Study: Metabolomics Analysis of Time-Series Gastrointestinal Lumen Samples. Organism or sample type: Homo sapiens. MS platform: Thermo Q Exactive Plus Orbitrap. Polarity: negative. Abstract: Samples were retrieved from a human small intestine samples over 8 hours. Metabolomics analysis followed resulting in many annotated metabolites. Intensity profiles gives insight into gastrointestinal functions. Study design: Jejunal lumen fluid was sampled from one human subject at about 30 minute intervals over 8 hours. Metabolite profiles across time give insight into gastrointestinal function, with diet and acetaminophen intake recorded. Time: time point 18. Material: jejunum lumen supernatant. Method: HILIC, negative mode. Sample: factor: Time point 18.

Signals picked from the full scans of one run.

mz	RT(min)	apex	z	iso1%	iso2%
204.9555	11.84	1.7e5	-	-	-
101.0229	11.88	7.4e4	-	-	-
152.9771	11.88	2.0e5	-	-	-
136.9083	11.88	1.4e5	-	-	-
102.9472	11.89	2.5e5	-	-	-
102.9473	11.91	2.1e5	-	-	-
134.8637	11.92	4.3e5	-	-	-
126.8795	11.92	3.3e5	-	-	-
102.9472	11.92	2.4e5	-	-	-
128.8765	11.92	1.9e5	-	-	-
161.0441	11.93	1.7e5	-	-	-
102.9552	11.93	9.6e4	-	-	-
101.0229	11.93	7.8e4	1	5	-
75.0072	11.93	7.3e4	-	-	-
132.8663	11.93	5.5e5	-	-	-
75.0072	11.98	7.2e4	-	-	-
102.9553	11.99	1.0e5	-	-	-
96.9681	11.99	9.9e4	-	-	-
126.8794	12.00	3.0e5	-	-	-
128.8765	12.01	1.8e5	1	4	-
178.9561	12.02	7.7e4	-	-	-
102.9472	12.02	2.2e5	-	-	-
102.9553	12.03	1.1e5	-	-	-
102.9472	12.06	2.1e5	-	-	-
102.9553	12.06	1.2e5	-	-	-
146.9371	12.07	5.6e5	-	-	-
75.0072	12.07	7.2e4	-	-	-
146.9371	12.09	5.7e5	-	-	-
75.0072	12.09	7.4e4	-	-	-
126.8795	12.12	2.9e5	-	-	-
146.9371	12.12	5.6e5	-	-	-
164.8347	12.12	4.6e5	-	-	-
102.9553	12.12	1.4e5	-	-	-
128.8765	12.13	1.8e5	-	-	-
146.9371	12.14	5.7e5	-	-	-
102.9472	12.17	2.0e5	-	-	-
136.9083	12.18	1.3e5	-	-	-
116.0239	12.19	7.2e4	-	-	-
146.9371	12.19	5.5e5	-	-	-
128.8768	12.21	1.4e5	-	-	-
146.9371	12.21	5.3e5	-	-	-
126.8795	12.22	2.4e5	-	-	-
132.8663	12.23	4.9e5	-	-	-
75.0072	12.23	7.2e4	-	-	-
102.9474	12.23	1.8e5	-	-	-
96.9681	12.24	1.0e5	-	-	-
102.9553	12.25	1.8e5	-	-	-
126.8795	12.27	2.3e5	-	-	-
136.9083	12.28	1.2e5	-	-	-
92.9264	12.28	8.4e4	-	-	-
75.0072	12.28	7.6e4	-	-	-
96.9681	12.29	9.5e4	-	-	-
102.9553	12.29	1.9e5	-	-	-
126.8795	12.31	2.3e5	-	-	-
164.9258	12.33	1.5e5	-	-	-
126.8795	12.35	2.1e5	-	-	-
92.9264	12.35	9.8e4	-	-	-
102.9472	12.35	1.7e5	-	-	-
128.8765	12.35	1.3e5	-	-	-
94.9235	12.37	7.6e4	-	-	-
128.8765	12.37	1.3e5	-	-	-
102.9553	12.38	2.2e5	-	-	-
126.8794	12.38	2.2e5	-	-	-
61.9868	12.38	9.0e4	-	-	-
126.8795	12.39	2.1e5	-	-	-
75.0072	12.39	7.5e4	-	-	-
104.9523	12.39	7.2e4	-	-	-
102.9553	12.40	2.2e5	-	-	-
102.9473	12.41	1.7e5	-	-	-
326.9024	12.41	8.0e4	-	-	-
132.8663	12.42	4.0e5	-	-	-
75.0072	12.43	7.2e4	-	-	-
146.9371	12.43	4.6e5	-	-	-
96.9681	12.43	1.0e5	-	-	-
104.9523	12.43	8.1e4	-	-	-
102.9553	12.44	2.4e5	-	-	-
126.8795	12.44	2.1e5	-	-	-
102.9553	12.45	2.4e5	-	-	-
126.8795	12.45	2.0e5	-	-	-
258.9151	12.45	1.0e5	1	7	-
132.8663	12.46	4.2e5	-	-	-
128.8765	12.46	1.2e5	-	-	-
126.8795	12.47	1.9e5	-	-	-
146.9371	12.48	4.3e5	-	-	-
92.9265	12.50	1.3e5	-	-	-
128.8765	12.50	1.1e5	-	-	-
161.0441	12.51	1.5e5	-	-	-
126.8795	12.53	1.8e5	-	-	-
146.9371	12.53	4.1e5	-	-	-
128.8765	12.54	1.2e5	-	-	-
164.9258	12.55	1.4e5	-	-	-
146.9371	12.56	4.0e5	-	-	-
222.8491	12.56	8.4e4	-	-	-
102.9553	12.56	2.7e5	-	-	-
102.9473	12.58	1.4e5	-	-	-
146.9371	12.58	3.9e5	-	-	-
92.9265	12.58	1.7e5	-	-	-
126.8795	12.59	1.7e5	-	-	-
128.8765	12.59	1.1e5	-	-	-
146.9371	12.61	3.9e5	-	-	-
136.9083	12.61	1.0e5	-	-	-
102.9472	12.61	1.3e5	-	-	-
75.0072	12.61	7.2e4	-	-	-
92.9265	12.61	1.7e5	-	-	-
104.9523	12.65	1.0e5	-	-	-
101.0229	12.65	7.6e4	-	-	-
132.8663	12.65	3.8e5	-	-	-
146.9371	12.65	3.7e5	-	-	-
102.9473	12.65	1.5e5	-	-	-
92.9265	12.65	1.8e5	-	-	-
126.8795	12.65	1.8e5	1	3	-
94.9235	12.65	1.2e5	-	-	-
61.9868	12.66	1.2e5	-	-	-
94.9236	12.66	1.3e5	-	-	-
126.8795	12.68	1.5e5	-	-	-
94.9237	12.68	1.1e5	-	-	-
128.8766	12.69	1.0e5	-	-	-
65.0130	12.69	8.5e4	-	-	-
146.9371	12.70	3.5e5	-	-	-
92.9265	12.70	2.0e5	-	-	-
126.8794	12.70	1.6e5	-	-	-
75.0072	12.71	7.3e4	-	-	-
92.9265	12.71	2.0e5	-	-	-
146.9371	12.71	3.3e5	-	-	-
158.8453	12.71	9.9e4	-	-	-
132.8664	12.72	3.6e5	-	-	-
116.9270	12.72	8.9e4	-	-	-
126.8795	12.72	1.5e5	1	2	-
220.8522	12.72	1.2e5	-	-	-
161.0441	12.73	1.6e5	-	-	-
61.9869	12.73	1.3e5	-	-	-
240.9100	12.74	1.0e5	-	-	-
102.9473	12.75	1.1e5	-	-	-
126.8795	12.75	1.4e5	-	-	-
102.9472	12.77	1.2e5	-	-	-
132.8663	12.77	3.4e5	-	-	-
146.9371	12.77	3.2e5	-	-	-
94.9235	12.77	1.6e5	-	-	-
126.8795	12.77	1.5e5	-	-	-
92.9265	12.77	2.2e5	-	-	-
128.8769	12.77	9.1e4	-	-	-
102.9473	12.78	1.1e5	-	-	-
65.0130	12.79	1.0e5	-	-	-
146.9371	12.80	3.1e5	-	-	-
92.9265	12.82	2.5e5	-	-	-
102.9473	12.83	1.1e5	-	-	-
101.0229	12.83	8.0e4	-	-	-
146.9372	12.84	3.0e5	-	-	-
94.9235	12.84	1.6e5	-	-	-
92.9265	12.85	2.5e5	-	-	-
61.9868	12.85	1.4e5	-	-	-
61.9869	12.86	1.3e5	-	-	-
126.8795	12.86	1.4e5	-	-	-
75.0072	12.87	7.5e4	-	-	-
102.9553	12.89	3.6e5	-	-	-
132.8663	12.89	3.4e5	-	-	-
94.9235	12.89	1.7e5	-	-	-
116.0239	12.89	7.3e4	-	-	-
75.0072	12.89	7.2e4	-	-	-
104.9523	12.90	1.3e5	-	-	-
92.9265	12.90	2.6e5	-	-	-
96.9586	12.90	7.2e4	-	-	-
126.8794	12.91	1.3e5	-	-	-
119.9455	12.91	7.4e4	-	-	-
128.8765	12.92	7.7e4	-	-	-
65.0130	12.92	9.1e4	-	-	-
92.9265	12.93	3.0e5	-	-	-
119.9454	12.93	8.1e4	-	-	-
102.9553	12.93	3.7e5	-	-	-
94.9236	12.94	1.8e5	-	-	-
126.8794	12.94	1.3e5	-	-	-
92.9265	12.94	3.0e5	-	-	-
116.9270	12.94	1.2e5	-	-	-
146.9371	12.94	2.6e5	-	-	-
75.0072	12.94	7.5e4	-	-	-
116.9270	12.96	1.3e5	-	-	-
94.9235	12.96	2.0e5	-	-	-
92.9265	12.98	3.0e5	-	-	-
146.9371	12.98	2.6e5	-	-	-
116.9270	12.99	1.4e5	-	-	-
94.9235	12.99	2.0e5	-	-	-
104.9523	13.01	1.4e5	-	-	-
94.9235	13.01	2.1e5	-	-	-
119.9454	13.02	8.6e4	-	-	-
146.9371	13.03	2.4e5	-	-	-
92.9265	13.04	3.1e5	-	-	-
92.9265	13.05	3.2e5	-	-	-
102.9553	13.07	3.9e5	-	-	-
94.9235	13.08	2.1e5	-	-	-
92.9265	13.09	3.5e5	-	-	-
132.8663	13.09	3.2e5	-	-	-
146.9371	13.09	2.2e5	-	-	-
116.9270	13.09	1.9e5	-	-	-
101.0229	13.10	8.3e4	-	-	-
92.9265	13.10	3.6e5	-	-	-
104.9523	13.11	1.4e5	-	-	-
132.8663	13.11	3.0e5	-	-	-
94.9235	13.12	2.4e5	-	-	-
146.9371	13.14	2.1e5	-	-	-
116.9270	13.14	2.1e5	-	-	-
